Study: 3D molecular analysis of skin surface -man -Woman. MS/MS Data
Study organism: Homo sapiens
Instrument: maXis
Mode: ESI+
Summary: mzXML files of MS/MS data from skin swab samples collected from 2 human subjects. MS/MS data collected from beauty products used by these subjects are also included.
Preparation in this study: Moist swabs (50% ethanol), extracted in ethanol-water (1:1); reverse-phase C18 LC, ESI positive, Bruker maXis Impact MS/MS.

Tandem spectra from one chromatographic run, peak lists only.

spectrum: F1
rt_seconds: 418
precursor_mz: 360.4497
peak_list:
  358.230: 81
  341.295: 75
  341.116: 85
  339.069: 75
  323.257: 78
  322.249: 85
  268.296: 100
  192.991: 85
  189.135: 75
  125.135: 80

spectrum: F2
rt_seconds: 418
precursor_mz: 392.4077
peak_list:
  390.272: 59
  377.176: 100
  372.231: 80
  343.738: 66
  313.131: 73
  310.219: 61
  276.018: 71
  270.987: 69
  169.040: 100
  145.014: 56

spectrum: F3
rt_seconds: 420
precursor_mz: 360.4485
peak_list:
  321.268: 73
  317.247: 100
  311.086: 69
  301.209: 81
  268.305: 83
  226.999: 94
  197.129: 69
  166.029: 67
  163.071: 77
  91.049: 75

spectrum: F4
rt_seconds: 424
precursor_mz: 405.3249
peak_list:
  403.081: 7
  378.321: 9
  326.274: 19
  325.269: 100
  300.864: 8
  253.975: 8
  253.924: 9
  220.206: 7
  209.109: 7
  132.976: 8

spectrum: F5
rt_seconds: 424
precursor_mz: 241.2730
peak_list:
  224.216: 40
  223.212: 30
  205.196: 100
  205.126: 53
  171.157: 61
  159.973: 34
  157.931: 34
  156.887: 34
  149.130: 43
  125.093: 31

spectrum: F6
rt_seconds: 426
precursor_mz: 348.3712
peak_list:
  316.950: 100
  281.954: 54
  279.161: 73
  260.784: 96
  258.325: 75
  153.019: 57

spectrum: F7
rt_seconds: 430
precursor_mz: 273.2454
peak_list:
  271.118: 41
  248.225: 60
  230.220: 100
  212.206: 43
  150.133: 42
  140.111: 41
  123.116: 41
  117.089: 46
  111.132: 46
  96.090: 40

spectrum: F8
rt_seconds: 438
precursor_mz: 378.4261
peak_list:
  343.170: 87
  320.961: 78
  313.206: 76
  251.170: 67
  219.015: 100
  197.912: 65
  188.086: 73
  154.020: 65
  145.107: 76
  77.928: 73

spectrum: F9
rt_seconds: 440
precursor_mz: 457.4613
peak_list:
  443.313: 57
  438.342: 59
  436.910: 57
  382.754: 59
  369.243: 72
  354.235: 69
  282.743: 100
  217.146: 66
  203.175: 72
  133.976: 54

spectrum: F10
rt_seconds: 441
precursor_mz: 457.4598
peak_list:
  455.865: 77
  455.323: 92
  437.384: 86
  415.360: 65
  392.209: 69
  254.114: 100
  221.143: 68
  219.127: 69
  201.037: 77
  191.177: 69

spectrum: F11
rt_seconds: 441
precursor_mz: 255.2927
peak_list:
  237.216: 100
  237.116: 47
  219.210: 97
  195.169: 42
  153.121: 42
  149.135: 42
  143.103: 43
  137.131: 39
  97.099: 41
  85.905: 45

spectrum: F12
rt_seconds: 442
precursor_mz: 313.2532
peak_list:
  311.233: 18
  311.165: 100
  277.041: 17
  226.963: 16
  213.264: 15
  211.168: 17
  177.056: 15
  153.179: 15
  149.138: 19
  133.842: 16
